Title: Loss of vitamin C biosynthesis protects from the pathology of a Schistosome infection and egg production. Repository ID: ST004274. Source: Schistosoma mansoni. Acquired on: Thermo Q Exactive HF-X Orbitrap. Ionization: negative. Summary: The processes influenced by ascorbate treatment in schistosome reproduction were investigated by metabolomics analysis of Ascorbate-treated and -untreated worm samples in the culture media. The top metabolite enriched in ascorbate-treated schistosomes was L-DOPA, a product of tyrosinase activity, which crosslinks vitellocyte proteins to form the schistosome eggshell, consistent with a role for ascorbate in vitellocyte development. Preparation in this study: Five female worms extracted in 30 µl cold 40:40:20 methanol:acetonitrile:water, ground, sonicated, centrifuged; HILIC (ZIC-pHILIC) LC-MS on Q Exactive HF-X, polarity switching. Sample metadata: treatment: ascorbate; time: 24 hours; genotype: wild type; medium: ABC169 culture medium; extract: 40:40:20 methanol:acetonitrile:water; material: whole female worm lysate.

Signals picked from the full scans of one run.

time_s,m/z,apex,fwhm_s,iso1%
76,215.129,5.0e6,7,-
76,249.033,4.9e6,5,-
76,243.196,4.5e6,6,-
76,201.150,4.2e6,8,-
76,257.140,3.1e6,8,-
77,157.123,4.1e8,5,9
77,192.049,2.6e8,5,9
77,155.108,1.8e8,5,9
77,333.092,1.6e8,5,16
77,248.080,1.3e8,5,27
77,289.102,6.0e7,5,14
77,255.088,2.7e7,5,27
77,173.118,1.5e7,6,-
77,199.134,1.3e7,6,-
77,249.078,1.2e7,5,-
77,262.096,1.1e7,3,-
77,169.087,9.2e6,7,-
77,187.007,8.8e6,5,-
77,241.145,8.4e6,5,-
77,241.072,7.8e6,3,-
77,117.035,6.0e6,3,-
77,244.029,5.0e6,3,-
77,191.108,4.0e6,6,-
77,74.007,3.7e6,7,-
77,177.092,3.6e6,6,-
77,221.082,3.5e6,5,-
78,143.108,6.8e7,5,7
78,101.061,3.5e7,5,-
78,185.082,1.8e7,5,-
78,480.310,1.7e7,6,25
78,436.283,1.7e7,6,-
78,136.048,1.7e7,3,-
78,185.118,1.0e7,5,-
78,127.076,8.7e6,5,-
78,187.098,8.7e6,5,-
78,141.092,8.1e6,5,-
78,464.315,7.0e6,5,-
78,199.098,5.2e6,5,-
78,619.289,5.2e6,5,42
78,506.325,5.1e6,5,-
